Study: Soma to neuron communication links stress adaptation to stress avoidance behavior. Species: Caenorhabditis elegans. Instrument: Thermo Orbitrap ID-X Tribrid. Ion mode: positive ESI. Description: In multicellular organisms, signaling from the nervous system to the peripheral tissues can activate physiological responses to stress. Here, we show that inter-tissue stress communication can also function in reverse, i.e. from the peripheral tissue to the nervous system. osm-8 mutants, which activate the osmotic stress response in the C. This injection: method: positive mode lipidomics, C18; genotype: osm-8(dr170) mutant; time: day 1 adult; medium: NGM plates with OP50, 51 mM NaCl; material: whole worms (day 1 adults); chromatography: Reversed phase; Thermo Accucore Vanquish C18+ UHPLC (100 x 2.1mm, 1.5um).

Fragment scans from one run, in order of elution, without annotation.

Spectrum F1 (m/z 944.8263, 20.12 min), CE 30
Tall (over 33%)	105.0697, 117.0698, 119.0853, 121.1014, 131.0858, 133.1013, 145.1015, 163.1496, 173.1326, 201.1642, 340.2921, 623.5027, 624.5109, 625.5129

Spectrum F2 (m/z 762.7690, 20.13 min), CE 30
Tall (over 33%)	102.1276
Short (up to 8%)	86.3548, 88.1118, 175.2639, 218.8502

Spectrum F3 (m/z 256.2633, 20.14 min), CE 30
Tall (over 33%)	256.2633
Medium (8 to 33%)	66.9956, 173.2255, 194.0085, 240.0875

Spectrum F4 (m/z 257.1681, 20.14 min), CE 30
Tall (over 33%)	257.1680
Medium (8 to 33%)	68.4380, 71.3350, 80.1792, 80.5543, 106.6724, 121.6633, 175.0899, 184.3504

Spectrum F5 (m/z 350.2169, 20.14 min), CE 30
Tall (over 33%)	59.8993, 85.0162, 85.9871, 267.2427

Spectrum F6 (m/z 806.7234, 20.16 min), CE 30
Tall (over 33%)	184.0735, 213.7636, 220.9142, 508.4414, 542.6006, 656.3424

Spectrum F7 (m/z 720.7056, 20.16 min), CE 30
Tall (over 33%)	115.7740, 192.9569, 321.4362, 329.9968, 690.8918

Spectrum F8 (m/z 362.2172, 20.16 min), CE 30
Tall (over 33%)	50.0612, 88.1121, 96.8556, 125.9158, 148.9982

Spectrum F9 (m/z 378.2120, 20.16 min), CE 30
Tall (over 33%)	54.3150, 55.4093, 70.1664, 72.2971, 80.0825, 167.8347

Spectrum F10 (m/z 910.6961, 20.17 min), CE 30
Tall (over 33%)	434.5249, 555.4627, 851.6188, 866.2236

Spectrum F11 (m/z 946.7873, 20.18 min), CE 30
Tall (over 33%)	329.3133, 646.1214, 670.0549, 725.4016

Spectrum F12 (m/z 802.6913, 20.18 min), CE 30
Tall (over 33%)	98.9605, 102.1279, 109.1019, 135.1170, 184.0741, 325.2744, 545.4535, 616.4568, 659.1174
